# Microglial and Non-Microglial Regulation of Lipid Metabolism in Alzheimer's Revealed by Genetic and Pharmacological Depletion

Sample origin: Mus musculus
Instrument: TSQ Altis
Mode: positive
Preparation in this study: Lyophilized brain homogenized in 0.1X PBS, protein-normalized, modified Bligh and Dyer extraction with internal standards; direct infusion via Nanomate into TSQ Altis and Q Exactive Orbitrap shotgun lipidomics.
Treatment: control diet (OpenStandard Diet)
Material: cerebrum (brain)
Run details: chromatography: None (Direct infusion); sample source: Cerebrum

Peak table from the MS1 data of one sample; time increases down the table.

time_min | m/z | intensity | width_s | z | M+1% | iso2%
6.29 | 821.9 | 3.9e5 | 14 | - | - | -
6.29 | 711.9 | 3.4e5 | 11 | - | - | -
6.29 | 641.3 | 2.4e5 | 8 | - | - | -
6.31 | 932.7 | 4.5e5 | 7 | - | - | -
6.31 | 923.2 | 4.4e5 | 13 | - | - | -
6.31 | 936.4 | 4.4e5 | 11 | - | - | -
6.31 | 952.9 | 3.8e5 | 14 | - | - | -
6.31 | 619.8 | 2.2e5 | 5 | - | - | -
6.32 | 968.5 | 4.6e5 | 38 | - | - | -
6.32 | 713.6 | 4.6e5 | 27 | - | - | -
6.32 | 902.0 | 4.3e5 | 26 | - | - | -
6.32 | 616.9 | 2.9e5 | 5 | - | - | -
6.32 | 656.1 | 2.3e5 | 17 | - | - | -
6.32 | 655.0 | 2.3e5 | 10 | - | - | -
6.33 | 868.9 | 4.5e5 | 18 | - | - | -
6.33 | 837.3 | 3.5e5 | 8 | - | - | -
6.35 | 677.6 | 4.1e5 | 8 | - | - | -
6.35 | 720.4 | 4.0e5 | 7 | - | - | -
6.35 | 612.7 | 1.5e5 | 8 | - | - | -
6.36 | 858.8 | 4.6e5 | 20 | - | - | -
6.36 | 991.0 | 4.5e5 | 22 | - | - | -
6.36 | 828.1 | 4.2e5 | 7 | - | - | -
6.36 | 704.5 | 4.1e5 | 46 | - | - | -
6.36 | 866.0 | 4.0e5 | 27 | - | - | -
6.36 | 842.2 | 3.6e5 | 8 | - | - | -
6.36 | 702.2 | 3.4e5 | 18 | - | - | -
6.36 | 635.8 | 3.1e5 | 24 | - | - | -
6.36 | 614.6 | 2.8e5 | 27 | - | - | -
6.37 | 880.9 | 4.5e5 | 6 | - | - | -
6.37 | 672.0 | 4.1e5 | 10 | - | - | -
6.37 | 674.7 | 3.7e5 | 7 | - | - | -
6.39 | 960.4 | 4.4e5 | 14 | - | - | -
6.39 | 699.3 | 4.1e5 | 26 | 1 | 70 | -
6.39 | 725.9 | 3.6e5 | 21 | - | - | -
6.39 | 704.1 | 3.3e5 | 26 | - | - | -
6.39 | 747.9 | 3.1e5 | 3 | - | - | -
6.39 | 686.8 | 2.7e5 | 11 | - | - | -
6.40 | 984.3 | 4.0e5 | 29 | - | - | -
6.40 | 986.3 | 4.0e5 | 18 | - | - | -
6.40 | 643.3 | 3.4e5 | 5 | - | - | -
6.40 | 664.9 | 2.8e5 | 14 | - | - | -
6.41 | 963.1 | 3.9e5 | 4 | - | - | -
6.41 | 745.2 | 3.9e5 | 8 | - | - | -
6.41 | 922.8 | 3.3e5 | 6 | - | - | -
6.41 | 609.8 | 2.6e5 | 24 | - | - | -
6.43 | 857.1 | 4.5e5 | 23 | - | - | -
6.43 | 708.0 | 3.7e5 | 6 | - | - | -
6.43 | 688.1 | 3.6e5 | 8 | - | - | -
6.43 | 930.4 | 3.3e5 | 8 | - | - | -
6.43 | 844.9 | 3.1e5 | 3 | - | - | -
6.43 | 727.1 | 3.0e5 | 4 | - | - | -
6.44 | 853.9 | 4.5e5 | 11 | - | - | -
6.44 | 733.1 | 4.4e5 | 6 | - | - | -
6.44 | 994.4 | 4.3e5 | 22 | - | - | -
6.44 | 969.4 | 3.6e5 | 20 | - | - | -
6.44 | 618.9 | 3.2e5 | 8 | - | - | -
6.45 | 931.4 | 4.4e5 | 16 | - | - | -
6.45 | 894.3 | 4.1e5 | 24 | - | - | -
6.45 | 837.3 | 3.0e5 | 5 | - | - | -
6.47 | 890.4 | 4.3e5 | 20 | - | - | -
6.47 | 628.9 | 3.0e5 | 6 | - | - | -
6.48 | 729.2 | 3.6e5 | 26 | - | - | -
6.48 | 637.4 | 3.5e5 | 58 | - | - | -
6.48 | 930.8 | 3.4e5 | 3 | - | - | -
6.49 | 954.7 | 4.2e5 | 8 | - | - | -
6.49 | 917.6 | 4.0e5 | 3 | - | - | -
6.49 | 777.1 | 3.4e5 | 6 | - | - | -
6.49 | 608.7 | 2.7e5 | 21 | - | - | -
6.49 | 624.1 | 2.4e5 | 10 | - | - | -
6.49 | 668.7 | 2.3e5 | 13 | - | - | -
6.51 | 938.1 | 4.5e5 | 19 | 1 | 76 | -
6.51 | 977.0 | 4.4e5 | 27 | - | - | -
6.51 | 686.5 | 3.6e5 | 69 | - | - | -
6.51 | 698.5 | 3.4e5 | 48 | - | - | -
6.51 | 718.9 | 3.2e5 | 10 | - | - | -
6.52 | 636.9 | 3.0e5 | 18 | - | - | -
6.52 | 620.7 | 3.0e5 | 8 | - | - | -
6.53 | 992.0 | 4.4e5 | 43 | - | - | -
6.53 | 911.0 | 3.8e5 | 9 | - | - | -
6.53 | 824.1 | 3.7e5 | 9 | - | - | -
6.53 | 744.1 | 3.3e5 | 11 | - | - | -
6.53 | 640.0 | 3.3e5 | 8 | - | - | -
6.53 | 627.9 | 2.5e5 | 24 | - | - | -
6.55 | 931.0 | 4.0e5 | 5 | - | - | -
6.55 | 684.6 | 3.7e5 | 7 | - | - | -
6.55 | 702.6 | 3.1e5 | 10 | - | - | -
6.55 | 685.8 | 2.7e5 | 7 | - | - | -
6.55 | 612.7 | 2.1e5 | 8 | - | - | -
6.56 | 994.8 | 4.0e5 | 5 | - | - | -
6.56 | 950.1 | 3.6e5 | 3 | - | - | -
6.56 | 965.0 | 3.1e5 | 4 | - | - | -
6.57 | 676.2 | 4.5e5 | 7 | - | - | -
6.57 | 711.7 | 4.0e5 | 6 | - | - | -
6.57 | 728.1 | 3.0e5 | 10 | - | - | -
6.57 | 649.9 | 2.6e5 | 8 | - | - | -
6.57 | 619.9 | 1.8e5 | 3 | - | - | -
6.59 | 864.9 | 4.4e5 | 18 | - | - | -
6.59 | 659.9 | 3.7e5 | 7 | - | - | -
6.60 | 657.1 | 3.3e5 | 7 | - | - | -
6.61 | 851.9 | 4.4e5 | 12 | - | - | -
6.61 | 643.6 | 3.4e5 | 15 | - | - | -
6.63 | 884.3 | 4.5e5 | 15 | - | - | -
6.63 | 861.8 | 4.5e5 | 27 | - | - | -
6.63 | 732.0 | 3.6e5 | 13 | - | - | -
6.63 | 670.8 | 3.3e5 | 14 | - | - | -
6.63 | 619.6 | 2.7e5 | 4 | - | - | -
6.64 | 937.3 | 4.2e5 | 7 | - | - | -
6.64 | 897.2 | 4.1e5 | 22 | - | - | -
6.64 | 904.9 | 3.7e5 | 5 | - | - | -
6.64 | 678.0 | 3.2e5 | 10 | - | - | -
6.64 | 661.8 | 2.7e5 | 6 | - | - | -
6.65 | 859.2 | 3.5e5 | 8 | - | - | -
6.67 | 867.7 | 4.3e5 | 11 | - | - | -
6.67 | 998.2 | 4.2e5 | 6 | - | - | -
6.68 | 623.9 | 3.3e5 | 13 | - | - | -
6.68 | 618.0 | 2.7e5 | 15 | - | - | -
6.68 | 622.2 | 2.4e5 | 9 | - | - | -
6.68 | 690.0 | 2.2e5 | 3 | - | - | -
6.69 | 975.0 | 4.2e5 | 18 | - | - | -
6.69 | 633.3 | 2.7e5 | 4 | - | - | -
6.69 | 607.7 | 1.9e5 | 5 | - | - | -
6.71 | 937.0 | 4.3e5 | 8 | - | - | -
6.71 | 777.3 | 3.9e5 | 6 | - | - | -
6.72 | 880.9 | 4.4e5 | 11 | - | - | -
6.72 | 962.4 | 4.4e5 | 7 | - | - | -
6.72 | 670.1 | 2.6e5 | 14 | - | - | -
6.73 | 825.1 | 4.3e5 | 16 | - | - | -
6.73 | 960.8 | 4.1e5 | 14 | - | - | -
6.73 | 719.2 | 3.5e5 | 17 | - | - | -
6.73 | 640.1 | 2.5e5 | 3 | - | - | -
6.73 | 608.3 | 2.2e5 | 22 | - | - | -
6.75 | 948.4 | 4.4e5 | 13 | - | - | -
6.75 | 907.1 | 4.1e5 | 17 | - | - | -
6.75 | 704.0 | 4.0e5 | 14 | - | - | -
6.75 | 727.0 | 3.9e5 | 13 | - | - | -
6.75 | 714.3 | 3.8e5 | 17 | - | - | -
6.75 | 637.5 | 3.4e5 | 8 | - | - | -
6.75 | 636.8 | 2.3e5 | 3 | - | - | -
6.76 | 874.1 | 4.3e5 | 10 | - | - | -
6.77 | 861.6 | 4.3e5 | 12 | - | - | -
6.77 | 866.1 | 4.0e5 | 14 | - | - | -
6.77 | 651.1 | 3.5e5 | 18 | - | - | -
6.80 | 973.2 | 4.5e5 | 5 | - | - | -
6.80 | 731.1 | 3.8e5 | 6 | - | - | -
6.80 | 653.1 | 3.2e5 | 10 | - | - | -
6.80 | 627.8 | 2.4e5 | 6 | - | - | -
6.81 | 967.7 | 4.4e5 | 12 | - | - | -
6.81 | 929.2 | 4.2e5 | 11 | - | - | -
6.81 | 621.9 | 2.2e5 | 6 | - | - | -
6.83 | 951.0 | 4.6e5 | 6 | - | - | -
6.83 | 929.9 | 4.2e5 | 12 | - | - | -
6.83 | 823.9 | 4.0e5 | 8 | - | - | -
6.83 | 778.1 | 3.1e5 | 13 | - | - | -
6.84 | 880.1 | 4.5e5 | 26 | - | - | -
6.84 | 862.9 | 4.3e5 | 7 | - | - | -
6.84 | 961.3 | 4.0e5 | 5 | - | - | -
6.84 | 665.5 | 2.7e5 | 8 | - | - | -
6.85 | 887.2 | 4.5e5 | 10 | - | - | -
6.85 | 895.5 | 4.5e5 | 8 | - | - | -
6.85 | 903.2 | 4.4e5 | 5 | - | - | -
6.85 | 704.9 | 4.0e5 | 21 | - | - | -
6.85 | 627.1 | 3.4e5 | 10 | - | - | -
6.87 | 966.2 | 4.5e5 | 6 | - | - | -
6.87 | 757.9 | 4.1e5 | 6 | - | - | -
6.87 | 862.2 | 3.8e5 | 10 | - | - | -
6.87 | 611.2 | 3.5e5 | 14 | - | - | -
6.87 | 706.6 | 3.3e5 | 26 | - | - | -
6.88 | 813.9 | 4.2e5 | 6 | - | - | -
6.88 | 836.1 | 3.7e5 | 4 | - | - | -
6.91 | 637.1 | 3.2e5 | 9 | - | - | -
6.91 | 612.2 | 1.4e5 | 7 | - | - | -
6.93 | 613.8 | 2.0e5 | 6 | - | - | -
